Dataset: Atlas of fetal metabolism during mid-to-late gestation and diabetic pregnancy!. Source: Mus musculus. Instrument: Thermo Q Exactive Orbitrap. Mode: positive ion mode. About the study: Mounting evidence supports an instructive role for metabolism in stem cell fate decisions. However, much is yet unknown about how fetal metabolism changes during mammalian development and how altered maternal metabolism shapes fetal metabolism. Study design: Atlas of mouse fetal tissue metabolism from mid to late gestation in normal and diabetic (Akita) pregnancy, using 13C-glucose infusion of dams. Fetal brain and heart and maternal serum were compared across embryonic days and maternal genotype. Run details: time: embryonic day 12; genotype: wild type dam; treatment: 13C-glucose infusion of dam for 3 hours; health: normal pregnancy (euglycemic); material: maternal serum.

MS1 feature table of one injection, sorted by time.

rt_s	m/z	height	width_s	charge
66	212.070	1.4e4	24	-
66	202.068	1.2e4	41	-
66	243.137	7.0e3	41	-
66	335.156	6.0e3	58	-
66	207.133	5.9e3	45	-
66	191.127	5.3e3	62	-
66	148.034	4.8e3	41	-
66	422.182	4.4e3	24	-
66	181.089	4.4e3	31	-
66	215.138	4.3e3	24	-
66	104.074	4.1e3	27	-
66	179.106	4.1e3	21	-
69	212.060	6.0e4	78	-
69	346.008	1.6e4	17	-
69	262.123	6.0e3	62	-
69	233.981	5.4e3	14	-
69	205.118	5.0e3	38	-
69	318.937	4.9e3	48	-
69	236.080	4.8e3	41	-
72	210.071	5.2e3	41	-
72	204.086	4.9e3	27	-
76	315.157	7.9e4	61	-
88	463.781	4.1e5	14	-
91	355.367	4.0e5	25	-
91	85.507	3.9e5	25	-
91	87.399	3.8e5	28	-
91	90.066	3.6e5	22	-
91	336.325	3.3e5	30	-
91	89.729	3.3e5	17	-
91	419.773	3.2e5	33	-
91	84.396	3.1e5	22	-
94	299.361	3.8e5	28	-
97	70.820	4.1e5	28	-
97	128.107	3.3e5	36	-
97	81.069	3.1e5	19	-
97	224.200	3.0e5	25	-
99	561.179	4.0e5	25	-
99	278.185	4.0e5	28	-
99	256.306	3.5e5	22	-
99	299.441	3.0e5	33	-
99	179.179	2.4e5	25	-
102	551.550	4.0e5	22	-
102	281.101	3.0e5	31	-
102	118.065	2.9e5	19	-
105	417.153	4.0e5	17	-
105	300.288	4.0e5	17	-
105	153.090	4.0e5	19	-
105	246.169	3.9e5	19	-
105	280.233	3.8e5	22	-
108	214.179	3.5e5	20	-
108	251.180	3.4e5	17	-
108	229.142	3.3e5	17	-
108	149.132	2.7e5	33	-
111	278.159	3.9e5	14	-
111	340.084	3.5e5	17	-
111	125.096	2.9e5	22	-
111	213.148	2.3e5	25	-
113	433.148	3.6e5	17	-
113	324.200	3.5e5	11	-
113	141.090	3.3e5	31	-
113	363.215	3.0e5	14	-
113	258.270	2.6e5	23	-
113	135.116	2.6e5	30	-
113	468.306	2.5e5	14	-
116	199.143	2.4e5	19	-
116	292.174	2.1e5	17	-
119	347.220	3.8e5	38	-
119	274.164	2.7e5	28	-
122	244.153	3.8e5	14	-
122	302.159	3.7e5	20	-
122	192.121	2.8e5	14	-
122	218.138	2.4e5	17	-
122	140.106	2.2e5	11	-
124	192.194	2.5e5	14	-
124	293.691	1.6e5	23	-
127	220.161	1.0e5	14	-
130	146.117	2.5e5	33	-
130	162.112	2.2e5	51	-
130	106.065	1.4e5	17	-
130	256.218	1.1e5	17	-
133	100.076	1.9e5	39	-
133	226.216	1.3e5	18	-
133	125.071	8.8e4	12	-
136	222.052	3.6e5	27	-
136	192.123	2.9e5	32	-
136	156.101	2.8e5	52	-
136	251.102	2.7e5	48	-
136	217.154	1.2e5	24	-
136	469.398	1.1e5	15	-
136	185.117	1.1e5	27	-
136	245.037	9.8e4	18	-
136	420.317	9.4e4	55	-
136	299.359	9.2e4	27	-
136	460.280	8.4e4	18	-
139	146.060	1.4e5	21	-
139	194.080	1.3e5	42	-
139	223.153	9.9e4	24	-
139	172.096	9.8e4	27	-
139	251.048	8.4e4	42	-
139	149.117	7.8e4	49	-
